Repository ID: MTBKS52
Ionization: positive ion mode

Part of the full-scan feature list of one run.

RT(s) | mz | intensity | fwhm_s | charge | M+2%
55 | 127.038 | 2.8e2 | 3 | - | -
55 | 503.202 | 2.2e2 | 2 | - | -
55 | 343.121 | 2.1e2 | 2 | - | -
55 | 123.054 | 2.0e2 | 2 | - | -
55 | 161.090 | 1.9e2 | 3 | - | -
55 | 145.049 | 1.8e2 | 3 | - | -
55 | 277.104 | 1.5e2 | 2 | - | -
55 | 163.059 | 1.2e2 | 3 | - | -
56 | 116.068 | 3.3e2 | 3 | - | -
56 | 276.118 | 2.3e2 | 3 | - | -
56 | 783.212 | 2.1e2 | 3 | 1 | -
56 | 261.036 | 2.0e2 | 4 | - | -
56 | 279.045 | 2.0e2 | 4 | - | -
56 | 268.101 | 1.3e2 | 2 | - | -
56 | 441.096 | 1.2e2 | 3 | - | -
56 | 1407.421 | 1.2e2 | 4 | - | -
56 | 707.209 | 1.1e2 | 3 | - | -
56 | 152.055 | 1.1e2 | 2 | - | -
56 | 381.054 | 3.5e3 | 3 | - | -
56 | 382.077 | 1.0e3 | 5 | - | -
56 | 383.076 | 8.2e2 | 5 | 1 | -
56 | 723.191 | 5.6e2 | 4 | 1 | 17
56 | 365.102 | 4.5e2 | 4 | 1 | -
56 | 1065.310 | 2.2e2 | 3 | - | -
56 | 476.153 | 1.4e2 | 5 | - | -
56 | 381.545 | 1.2e2 | 3 | - | -
56 | 643.163 | 1.1e2 | 4 | - | -
57 | 263.012 | 6.7e2 | 10 | - | -
57 | 460.198 | 2.9e2 | 4 | 1 | -
57 | 797.134 | 1.1e2 | 3 | - | -
57 | 1201.230 | 8.9e1 | 5 | - | -
58 | 118.084 | 2.6e2 | 4 | 1 | -
58 | 859.119 | 1.6e2 | 7 | - | -
58 | 585.100 | 1.3e2 | 2 | - | -
58 | 242.984 | 9.4e2 | 3 | - | -
58 | 623.060 | 2.9e2 | 3 | - | -
58 | 169.013 | 1.2e2 | 3 | - | -
58 | 244.990 | 1.2e2 | 2 | - | -
58 | 243.992 | 1.1e2 | 2 | - | -
59 | 280.945 | 2.2e2 | 3 | - | -
59 | 277.030 | 2.8e2 | 7 | 1 | -
59 | 517.006 | 2.1e2 | 9 | - | -
60 | 104.105 | 2.2e2 | 24 | - | -
79 | 152.057 | 1.5e2 | 3 | - | -
80 | 118.084 | 2.0e2 | 3 | 1 | -
80 | 277.030 | 1.9e2 | 4 | - | -
80 | 348.070 | 1.8e2 | 3 | - | -
80 | 146.091 | 9.2e1 | 3 | - | -
80 | 484.117 | 1.9e2 | 3 | 1 | -
80 | 161.091 | 1.1e2 | 3 | - | -
86 | 150.057 | 1.7e2 | 7 | 1 | 10
86 | 133.032 | 1.0e2 | 5 | - | -
90 | 143.032 | 1.0e2 | 5 | - | -
90 | 449.974 | 9.5e1 | 6 | - | -
90 | 242.988 | 3.6e2 | 7 | 1 | 13
90 | 169.011 | 3.3e2 | 5 | 1 | -
90 | 113.024 | 1.4e2 | 6 | - | -
90 | 125.024 | 9.3e1 | 6 | 1 | -
90 | 222.059 | 9.0e1 | 5 | 1 | -
91 | 141.016 | 9.5e1 | 5 | - | -
92 | 129.016 | 2.0e2 | 6 | - | -
92 | 393.981 | 1.8e2 | 5 | - | -
92 | 437.974 | 1.7e2 | 3 | - | -
92 | 438.977 | 1.2e2 | 5 | - | -
93 | 139.001 | 1.8e2 | 7 | - | -
96 | 337.088 | 2.0e2 | 6 | 2 | -
98 | 165.055 | 1.1e2 | 3 | - | -
108 | 123.042 | 3.7e2 | 4 | 1 | -
108 | 643.164 | 6.2e2 | 3 | 1 | -
108 | 514.123 | 1.5e2 | 3 | - | -
109 | 322.079 | 6.4e2 | 3 | 2 | -
109 | 330.057 | 1.7e2 | 3 | - | -
109 | 130.048 | 1.2e2 | 4 | - | -
110 | 229.152 | 9.7e1 | 11 | - | -
111 | 113.033 | 3.0e2 | 4 | - | -
111 | 245.076 | 9.9e1 | 4 | - | -
113 | 613.154 | 6.8e2 | 3 | 1 | 13
113 | 182.074 | 6.5e2 | 3 | - | -
113 | 307.074 | 5.5e2 | 4 | 2 | -
113 | 165.051 | 4.4e2 | 9 | - | -
113 | 136.072 | 2.4e2 | 5 | 1 | -
113 | 484.114 | 1.8e2 | 3 | 1 | -
113 | 355.072 | 1.1e2 | 2 | 1 | -
113 | 183.083 | 8.9e1 | 6 | - | -
113 | 346.053 | 1.6e2 | 4 | - | -
113 | 308.079 | 1.4e2 | 3 | 2 | -
113 | 101.022 | 1.2e2 | 6 | - | -
113 | 147.044 | 9.4e1 | 5 | - | -
114 | 269.156 | 9.2e1 | 3 | - | -
117 | 349.075 | 9.6e1 | 3 | - | -
117 | 348.067 | 7.1e2 | 3 | - | -
119 | 136.056 | 7.8e2 | 3 | - | -
119 | 269.107 | 7.7e2 | 4 | 1 | -
119 | 268.493 | 4.1e2 | 2 | - | -
119 | 137.062 | 9.9e1 | 3 | - | -
119 | 588.112 | 9.5e1 | 2 | - | -
122 | 152.058 | 1.1e2 | 4 | - | -
123 | 152.055 | 1.3e2 | 4 | - | -
123 | 133.105 | 9.4e1 | 4 | - | -
127 | 346.112 | 9.9e1 | 3 | - | -
127 | 334.159 | 3.0e2 | 4 | 1 | -
127 | 153.015 | 1.2e2 | 4 | - | -
128 | 171.026 | 2.3e2 | 4 | 1 | -
130 | 229.151 | 1.5e2 | 3 | - | -
136 | 203.136 | 1.0e2 | 3 | - | -
142 | 374.108 | 1.3e2 | 3 | - | -
143 | 217.155 | 1.0e2 | 3 | - | -
153 | 120.074 | 7.0e2 | 3 | - | -
153 | 167.090 | 1.9e2 | 3 | - | -
153 | 121.083 | 1.4e2 | 3 | - | -
154 | 171.028 | 1.2e2 | 4 | - | -
159 | 203.137 | 1.5e2 | 3 | - | -
159 | 281.150 | 1.6e2 | 5 | - | -
160 | 281.146 | 2.6e2 | 3 | - | -
162 | 220.114 | 5.5e2 | 3 | - | -
164 | 219.132 | 2.8e2 | 3 | - | -
165 | 171.027 | 1.9e2 | 4 | - | -
166 | 259.045 | 1.0e2 | 3 | - | -
170 | 259.040 | 1.1e2 | 6 | - | -
171 | 219.047 | 2.4e2 | 7 | - | -
171 | 203.136 | 2.3e2 | 3 | 1 | -
175 | 474.167 | 8.6e2 | 3 | 1 | -
176 | 319.137 | 1.4e2 | 4 | - | -
176 | 243.130 | 1.2e2 | 3 | - | -
185 | 231.167 | 1.3e2 | 4 | - | -
185 | 253.117 | 1.1e2 | 3 | - | -
186 | 235.141 | 2.8e2 | 3 | - | -
187 | 229.153 | 1.3e2 | 8 | - | -
187 | 757.171 | 8.8e1 | 3 | 1 | -
188 | 448.187 | 1.1e3 | 3 | 1 | 5
192 | 205.094 | 3.9e2 | 3 | - | -
192 | 189.073 | 1.5e2 | 3 | - | -
192 | 188.065 | 6.1e2 | 3 | - | -
194 | 307.165 | 2.4e2 | 4 | - | -
195 | 158.961 | 1.0e2 | 104 | - | -
196 | 727.195 | 1.0e2 | 3 | - | -
197 | 359.230 | 1.4e2 | 3 | - | -
199 | 449.105 | 2.2e2 | 7 | 1 | -
200 | 757.208 | 9.9e1 | 2 | - | -
201 | 231.166 | 3.6e2 | 3 | - | -
211 | 611.156 | 1.5e2 | 3 | - | -
213 | 347.130 | 1.9e2 | 3 | - | -
216 | 1161.284 | 2.0e2 | 3 | 1 | -
217 | 613.136 | 1.4e2 | 4 | - | -
217 | 580.136 | 1.3e2 | 3 | - | -
217 | 563.131 | 1.1e2 | 3 | - | -
217 | 693.070 | 1.0e2 | 4 | - | -
217 | 581.138 | 4.4e3 | 4 | 1 | -
220 | 444.212 | 1.2e2 | 3 | - | -
220 | 727.203 | 1.1e2 | 3 | 1 | -
224 | 437.196 | 1.1e2 | 3 | - | -
227 | 595.158 | 6.3e2 | 3 | 1 | -
227 | 265.154 | 1.5e2 | 3 | - | -
228 | 582.148 | 4.4e3 | 4 | 1 | 4
228 | 1161.285 | 4.9e2 | 3 | 1 | 22
228 | 1741.421 | 4.5e2 | 3 | 1 | 48
228 | 581.718 | 1.3e2 | 3 | - | -
228 | 580.137 | 3.5e2 | 5 | - | -
228 | 579.128 | 3.3e2 | 5 | - | -
228 | 563.134 | 3.3e2 | 4 | - | -
228 | 613.139 | 2.2e2 | 8 | 1 | -
228 | 1214.192 | 1.4e2 | 4 | 1 | 45
228 | 1215.197 | 1.1e2 | 3 | 1 | -
229 | 603.127 | 1.1e2 | 6 | - | -
229 | 608.101 | 9.1e1 | 5 | 2 | -
230 | 727.212 | 9.9e1 | 2 | - | -
231 | 581.135 | 4.8e3 | 3 | - | -
231 | 637.139 | 1.2e2 | 3 | - | -
232 | 245.184 | 3.2e2 | 3 | - | -
232 | 1145.285 | 2.0e2 | 3 | - | -
233 | 566.151 | 3.0e3 | 3 | 1 | 4
233 | 547.139 | 3.3e2 | 3 | 1 | -
233 | 1129.298 | 2.3e2 | 2 | 1 | -
234 | 587.134 | 9.0e1 | 3 | - | -
234 | 458.221 | 1.1e2 | 3 | - | -
235 | 665.076 | 1.2e2 | 4 | - | -
236 | 612.159 | 3.1e3 | 4 | 1 | 6
236 | 449.104 | 2.9e2 | 4 | - | -
236 | 643.147 | 1.9e2 | 3 | - | -
236 | 664.067 | 1.6e2 | 4 | - | -
236 | 609.141 | 1.2e2 | 4 | - | -
236 | 610.146 | 2.7e2 | 3 | - | -
236 | 633.139 | 1.0e2 | 3 | - | -
238 | 727.202 | 4.0e2 | 3 | 1 | 9
238 | 757.209 | 2.3e2 | 4 | 1 | -
242 | 667.144 | 2.4e2 | 2 | - | -
243 | 245.184 | 2.6e2 | 4 | 1 | -
244 | 565.099 | 7.0e3 | 2 | - | -
244 | 565.504 | 1.6e2 | 3 | - | -
244 | 1975.503 | 1.5e2 | 3 | 2 | -
244 | 566.143 | 5.7e3 | 2 | 1 | -
244 | 1693.440 | 1.0e3 | 3 | 1 | 41
244 | 547.138 | 8.3e2 | 5 | 1 | 8
244 | 565.714 | 7.2e2 | 3 | - | -
244 | 1129.297 | 7.1e2 | 4 | 1 | 24
245 | 1182.205 | 1.5e2 | 4 | 1 | -
246 | 339.069 | 1.3e2 | 4 | - | -
247 | 611.155 | 1.6e2 | 3 | - | -
247 | 449.097 | 2.5e3 | 3 | - | -
247 | 450.108 | 6.7e2 | 3 | 1 | -
248 | 448.098 | 1.4e2 | 4 | - | -
250 | 1129.296 | 2.7e2 | 3 | 1 | 25
250 | 587.132 | 1.4e2 | 13 | 1 | -
250 | 618.058 | 9.5e1 | 6 | - | -
250 | 1694.444 | 1.7e2 | 3 | 1 | -
251 | 1182.217 | 1.3e2 | 5 | 1 | 52
253 | 595.158 | 2.4e3 | 4 | - | -
254 | 463.115 | 1.7e3 | 3 | 1 | 7
254 | 445.113 | 1.9e2 | 3 | - | -
255 | 235.159 | 1.4e3 | 2 | - | -
257 | 1189.319 | 9.0e1 | 4 | - | -
257 | 596.162 | 5.6e3 | 4 | 1 | 4
257 | 595.741 | 3.1e2 | 3 | - | -
257 | 1211.287 | 8.9e1 | 4 | - | -
258 | 433.107 | 7.9e2 | 3 | 1 | -
258 | 1242.231 | 2.0e2 | 5 | 1 | 44
258 | 1784.473 | 1.3e2 | 4 | - | -
258 | 648.072 | 2.0e2 | 6 | - | -
259 | 649.078 | 1.6e2 | 6 | 1 | 28
259 | 617.143 | 1.5e2 | 5 | - | -
260 | 480.218 | 5.9e2 | 3 | 1 | -
261 | 535.138 | 1.1e2 | 3 | - | -
262 | 239.126 | 1.4e2 | 3 | - | -
263 | 395.093 | 1.5e2 | 3 | 1 | -
263 | 757.191 | 2.4e3 | 3 | 1 | 11
263 | 179.067 | 2.6e2 | 3 | 1 | -
263 | 197.079 | 1.9e2 | 3 | - | -
263 | 105.034 | 1.1e2 | 3 | - | -
265 | 482.233 | 5.3e2 | 3 | - | -
265 | 483.243 | 1.8e2 | 4 | - | -
265 | 626.175 | 4.4e3 | 4 | 1 | 6
265 | 787.202 | 1.7e3 | 3 | 1 | 12
265 | 463.120 | 2.8e2 | 3 | 1 | -
265 | 678.079 | 1.9e2 | 4 | - | -
265 | 647.156 | 1.3e2 | 4 | - | -
265 | 1302.247 | 1.1e2 | 3 | 1 | -
266 | 679.086 | 1.5e2 | 3 | 1 | -
267 | 535.135 | 2.1e3 | 3 | 1 | 7
267 | 480.219 | 4.6e2 | 3 | - | -
269 | 579.163 | 4.5e2 | 4 | 1 | 11
269 | 496.214 | 1.1e2 | 2 | 1 | -
270 | 482.237 | 3.5e2 | 3 | 1 | -
272 | 279.168 | 2.0e2 | 4 | - | -
273 | 433.105 | 1.3e3 | 3 | 1 | -
274 | 609.189 | 1.0e2 | 3 | - | -
276 | 579.165 | 1.0e2 | 5 | - | -
278 | 347.167 | 2.5e2 | 5 | 1 | -
278 | 581.144 | 2.1e2 | 4 | - | -
278 | 163.132 | 9.8e1 | 4 | - | -
280 | 593.144 | 2.2e2 | 4 | 1 | -
280 | 503.185 | 2.7e2 | 3 | 1 | -
280 | 609.151 | 2.5e2 | 4 | 1 | -
280 | 757.194 | 1.6e2 | 3 | 1 | -
281 | 147.041 | 3.6e2 | 4 | - | -
281 | 165.054 | 9.5e1 | 4 | - | -
282 | 448.128 | 6.3e2 | 3 | - | -
282 | 429.116 | 3.1e2 | 3 | 1 | -
283 | 463.118 | 5.7e2 | 4 | - | -
284 | 449.102 | 1.0e3 | 3 | 1 | 6
285 | 669.159 | 1.3e3 | 3 | 1 | -
285 | 655.185 | 9.3e1 | 3 | 1 | -
286 | 639.152 | 2.8e2 | 3 | 1 | -
286 | 479.112 | 1.5e2 | 3 | - | -
288 | 521.087 | 1.8e2 | 4 | - | -
291 | 147.043 | 1.9e2 | 3 | 1 | -
291 | 375.002 | 1.0e2 | 3 | - | -
291 | 801.218 | 4.4e3 | 3 | 1 | 11
292 | 741.197 | 4.8e3 | 3 | 1 | 10
292 | 477.132 | 1.1e3 | 3 | 1 | 10
292 | 331.077 | 5.2e2 | 4 | - | -
292 | 493.128 | 4.8e2 | 3 | 1 | 7
293 | 772.208 | 3.3e3 | 4 | 1 | 7
293 | 793.186 | 1.0e2 | 5 | - | -
293 | 825.124 | 9.6e1 | 4 | - | -
295 | 655.180 | 5.9e2 | 3 | 1 | 10
295 | 347.073 | 1.5e2 | 3 | - | -
298 | 567.166 | 1.4e2 | 3 | - | -
298 | 579.163 | 1.2e2 | 4 | - | -
302 | 565.130 | 1.7e2 | 4 | 1 | -
302 | 639.184 | 6.8e2 | 3 | 1 | -
304 | 609.178 | 2.2e2 | 3 | - | -
306 | 577.146 | 2.0e3 | 3 | - | -
306 | 579.161 | 1.6e2 | 4 | - | -
306 | 447.184 | 2.6e2 | 4 | - | -
307 | 625.172 | 8.2e2 | 4 | 1 | -
307 | 447.179 | 2.5e2 | 3 | - | -
307 | 442.225 | 1.1e2 | 3 | - | -
307 | 307.100 | 1.0e2 | 4 | - | -
308 | 741.196 | 5.3e2 | 3 | 1 | 13
308 | 569.180 | 1.4e2 | 2 | 1 | 9
309 | 787.201 | 1.8e2 | 4 | - | -
310 | 801.219 | 9.7e1 | 5 | - | -
310 | 771.207 | 3.6e2 | 5 | 1 | 14
311 | 639.186 | 2.0e2 | 3 | 1 | -
315 | 875.218 | 1.6e2 | 3 | 1 | -
318 | 331.077 | 1.5e2 | 3 | - | -
318 | 1039.170 | 1.2e2 | 3 | - | -
318 | 588.077 | 9.6e1 | 4 | - | -
318 | 493.106 | 4.7e3 | 2 | - | -
318 | 985.254 | 2.3e3 | 3 | 1 | 15
318 | 494.124 | 1.8e3 | 4 | - | -
318 | 495.137 | 4.8e2 | 4 | - | -
319 | 955.243 | 1.6e2 | 3 | 1 | 18
319 | 492.122 | 1.6e2 | 5 | - | -
319 | 1038.171 | 1.2e2 | 5 | - | -
320 | 463.117 | 1.0e3 | 4 | 1 | 7
320 | 507.106 | 1.2e2 | 5 | - | -
328 | 659.193 | 2.0e2 | 3 | 1 | -
330 | 831.228 | 6.2e2 | 4 | 1 | -
331 | 493.129 | 5.9e2 | 4 | 1 | -
331 | 745.192 | 1.0e2 | 5 | 1 | -
332 | 771.202 | 1.6e2 | 3 | - | -
332 | 689.201 | 8.0e2 | 3 | 1 | 10
332 | 285.172 | 1.2e2 | 4 | - | -
338 | 659.191 | 4.3e2 | 3 | 1 | -
338 | 468.237 | 1.2e2 | 5 | - | -
339 | 719.213 | 1.5e2 | 4 | - | -
340 | 801.215 | 1.1e2 | 3 | - | -
342 | 567.166 | 9.1e1 | 4 | 1 | -
343 | 689.201 | 9.5e2 | 4 | 1 | 10
348 | 411.032 | 5.7e2 | 4 | 1 | 9
354 | 329.980 | 9.0e1 | 4 | - | -
354 | 139.039 | 9.3e1 | 5 | - | -
363 | 699.187 | 2.1e2 | 4 | 1 | -
365 | 659.191 | 1.1e2 | 4 | - | -
407 | 974.359 | 8.9e1 | 6 | 1 | -
421 | 497.142 | 1.4e2 | 5 | 1 | -
424 | 332.084 | 1.5e2 | 7 | - | -
424 | 331.076 | 8.4e2 | 5 | - | -
426 | 527.150 | 3.0e2 | 5 | 1 | 9
429 | 351.207 | 1.1e3 | 5 | - | -
429 | 710.362 | 8.7e2 | 4 | 1 | 24
429 | 713.373 | 2.7e2 | 4 | 1 | 44
429 | 352.217 | 2.5e2 | 6 | - | -
429 | 679.431 | 2.0e2 | 4 | 1 | -
429 | 294.214 | 1.8e2 | 5 | - | -
429 | 385.152 | 9.3e1 | 6 | - | -
429 | 275.192 | 1.0e3 | 5 | - | -
429 | 195.135 | 3.3e2 | 6 | - | -
429 | 364.131 | 2.9e2 | 6 | 1 | -
429 | 276.202 | 2.7e2 | 6 | 1 | -
429 | 383.148 | 1.4e2 | 6 | 1 | -
429 | 149.130 | 1.3e2 | 5 | - | -
430 | 266.060 | 1.1e2 | 6 | - | -
432 | 497.140 | 1.3e2 | 6 | 1 | -
437 | 527.148 | 2.2e2 | 6 | - | -
437 | 527.154 | 2.1e2 | 4 | - | -
444 | 158.960 | 1.7e2 | 159 | - | -
451 | 165.126 | 1.5e2 | 5 | - | -
451 | 147.116 | 1.1e2 | 6 | 1 | -
454 | 714.393 | 6.4e2 | 4 | 1 | 23
454 | 717.402 | 2.2e2 | 5 | 1 | 37
454 | 354.233 | 2.2e2 | 6 | - | -
454 | 307.084 | 1.5e2 | 8 | - | -
454 | 149.130 | 1.4e2 | 7 | 1 | -
454 | 385.165 | 1.4e2 | 6 | - | -
455 | 353.224 | 8.8e2 | 6 | - | -
455 | 295.222 | 5.9e2 | 7 | 1 | -
455 | 195.134 | 4.6e2 | 8 | - | -
455 | 277.212 | 3.9e2 | 3 | 1 | -
455 | 683.469 | 1.7e2 | 5 | - | -
455 | 213.147 | 1.1e2 | 6 | 1 | -
455 | 387.166 | 9.6e1 | 6 | - | -
455 | 366.148 | 1.3e2 | 8 | 1 | -
455 | 266.058 | 1.2e2 | 6 | - | -
475 | 607.301 | 1.6e2 | 7 | 1 | -
475 | 549.300 | 6.8e2 | 8 | 1 | 8
475 | 567.312 | 3.5e2 | 8 | 1 | -
475 | 638.232 | 2.4e2 | 5 | 1 | 18
475 | 531.291 | 1.3e2 | 7 | 1 | -
476 | 638.236 | 1.9e2 | 10 | 1 | 26
504 | 158.961 | 1.7e2 | 145 | 1 | -
542 | 432.236 | 1.6e2 | 17 | - | -
542 | 418.219 | 2.6e2 | 17 | - | -
543 | 387.174 | 1.1e3 | 15 | 1 | 5
543 | 466.219 | 1.1e2 | 9 | - | -
543 | 790.374 | 9.4e1 | 10 | 1 | -
543 | 409.160 | 3.8e2 | 15 | 1 | -
544 | 404.206 | 1.8e2 | 14 | 1 | -
544 | 795.330 | 1.6e2 | 11 | 1 | -
544 | 105.070 | 1.6e2 | 15 | - | -
544 | 121.065 | 1.0e2 | 13 | 1 | -
544 | 267.121 | 8.8e1 | 12 | 1 | -
547 | 410.165 | 1.0e2 | 10 | 1 | -
549 | 418.222 | 2.3e2 | 9 | - | -
613 | 659.361 | 1.3e2 | 20 | - | -
614 | 497.309 | 1.6e2 | 18 | 1 | -
614 | 367.147 | 9.6e1 | 12 | 2 | -
614 | 731.283 | 9.3e1 | 11 | - | -
616 | 730.278 | 1.3e2 | 4 | - | -
618 | 158.961 | 1.1e2 | 48 | - | -
622 | 476.273 | 1.3e2 | 4 | - | -
625 | 476.278 | 1.3e2 | 3 | - | -
626 | 520.272 | 1.1e2 | 8 | - | -
628 | 730.281 | 1.9e2 | 9 | 1 | 17
628 | 699.352 | 5.1e2 | 20 | 1 | 11
628 | 353.267 | 4.3e2 | 22 | 1 | -
628 | 694.397 | 2.3e2 | 23 | 1 | 12
628 | 367.143 | 9.5e1 | 6 | 2 | -
628 | 695.409 | 9.3e1 | 7 | - | -
